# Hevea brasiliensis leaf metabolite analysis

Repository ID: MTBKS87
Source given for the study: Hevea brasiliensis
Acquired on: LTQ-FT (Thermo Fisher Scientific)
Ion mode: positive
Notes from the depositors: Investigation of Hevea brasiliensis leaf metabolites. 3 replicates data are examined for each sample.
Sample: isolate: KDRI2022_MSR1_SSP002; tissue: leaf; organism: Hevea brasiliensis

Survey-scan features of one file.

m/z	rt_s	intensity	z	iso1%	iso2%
376.038	2403	1.9e5	1	21	-
235.181	2403	1.3e5	-	-	-
309.998	2403	5.3e4	1	13	-
380.032	2403	5.3e4	-	-	-
376.029	2403	4.2e4	-	-	-
379.039	2403	2.6e4	-	-	-
540.613	2418	2.8e4	1	12	-
309.998	2429	4.0e4	-	-	-
376.038	2431	1.5e5	1	21	-
380.032	2431	4.2e4	-	-	-
235.181	2463	1.2e5	1	2	-
308.001	2465	5.9e4	1	11	-
380.032	2465	4.3e4	-	-	-
376.038	2477	1.2e5	-	-	-
380.032	2483	4.2e4	1	17	-
235.181	2485	9.6e4	-	-	-
377.042	2485	2.4e4	-	-	-
377.042	2496	2.7e4	-	-	-
380.032	2501	4.1e4	-	-	-
376.038	2509	1.4e5	1	19	-
235.181	2509	1.1e5	-	-	-
694.402	2526	5.7e5	1	36	8
699.357	2526	5.2e5	1	34	10
677.375	2526	2.8e5	1	28	4
694.370	2526	1.5e5	1	36	6
699.324	2526	1.3e5	1	25	7
694.390	2526	1.2e5	1	45	7
659.364	2526	1.0e5	1	27	-
235.181	2526	1.0e5	1	18	-
699.345	2526	8.6e4	1	33	13
353.269	2526	5.5e4	1	17	-
677.364	2526	4.7e4	-	-	-
1375.724	2526	4.5e4	1	82	35
497.311	2526	4.3e4	-	-	-
696.349	2526	3.7e4	2	78	-
677.344	2526	3.6e4	1	41	-
358.165	2526	3.5e4	2	30	-
347.192	2526	3.2e4	2	41	-
767.345	2526	2.8e4	1	36	-
347.202	2526	2.8e4	-	-	-
761.328	2528	4.2e4	1	26	-
699.374	2528	3.9e4	1	38	-
1370.769	2528	3.6e4	1	81	41
515.322	2528	3.1e4	1	31	-
347.200	2528	2.6e4	-	-	-
376.038	2545	1.3e5	1	19	87
235.181	2545	1.0e5	-	-	-
409.162	2545	3.2e4	1	26	-
599.410	2547	6.5e4	1	46	-
308.001	2551	5.9e4	-	-	-
694.402	2553	5.9e4	1	32	7
699.357	2553	5.4e4	1	33	-
377.042	2557	2.5e4	-	-	-
376.038	2561	1.3e5	1	18	-
309.998	2561	5.1e4	-	-	-
380.032	2565	3.2e4	-	-	-
271.188	2569	9.5e4	1	18	-
249.206	2569	2.4e4	1	17	-
376.038	2581	9.2e4	-	-	-
309.999	2590	4.2e4	1	14	-
376.029	2590	2.8e4	-	-	-
235.181	2592	1.0e5	1	16	-
380.032	2592	3.6e4	1	4	11
376.038	2599	1.2e5	-	-	-
308.001	2605	4.6e4	-	-	-
235.181	2609	7.9e4	1	16	-
309.999	2609	4.1e4	-	-	-
376.038	2611	1.1e5	-	-	-
701.373	2611	8.0e4	1	33	-
696.418	2611	7.7e4	1	31	-
380.032	2611	3.5e4	-	-	-
376.038	2627	9.8e4	-	-	-
380.032	2629	2.7e4	-	-	-
308.001	2633	4.3e4	-	-	-
376.038	2648	1.2e5	1	18	-
308.001	2648	5.6e4	1	15	89
380.032	2648	3.5e4	1	18	14
235.181	2650	1.1e5	-	-	-
235.177	2650	4.9e4	-	-	-
235.181	2664	8.8e4	-	-	-
677.373	2683	4.9e4	1	23	-
672.417	2683	3.8e4	1	36	-
235.181	2687	7.5e4	1	15	-
309.999	2696	3.2e4	-	-	-
532.348	2698	4.0e5	1	36	3
537.304	2698	2.4e5	1	44	3
1051.619	2698	1.1e5	1	67	24
497.311	2698	8.2e4	1	29	-
353.269	2698	7.1e4	1	19	-
532.329	2698	6.0e4	1	28	3
1046.664	2698	5.6e4	1	64	18
537.284	2698	4.4e4	1	33	-
515.322	2698	4.0e4	1	36	-
1123.597	2700	4.7e4	1	73	23
380.032	2700	2.6e4	-	-	-
235.181	2702	7.3e4	1	6	-
376.038	2706	9.1e4	1	17	-
235.181	2719	8.0e4	1	15	-
309.998	2719	4.4e4	-	-	-
698.433	2725	6.6e4	1	34	6
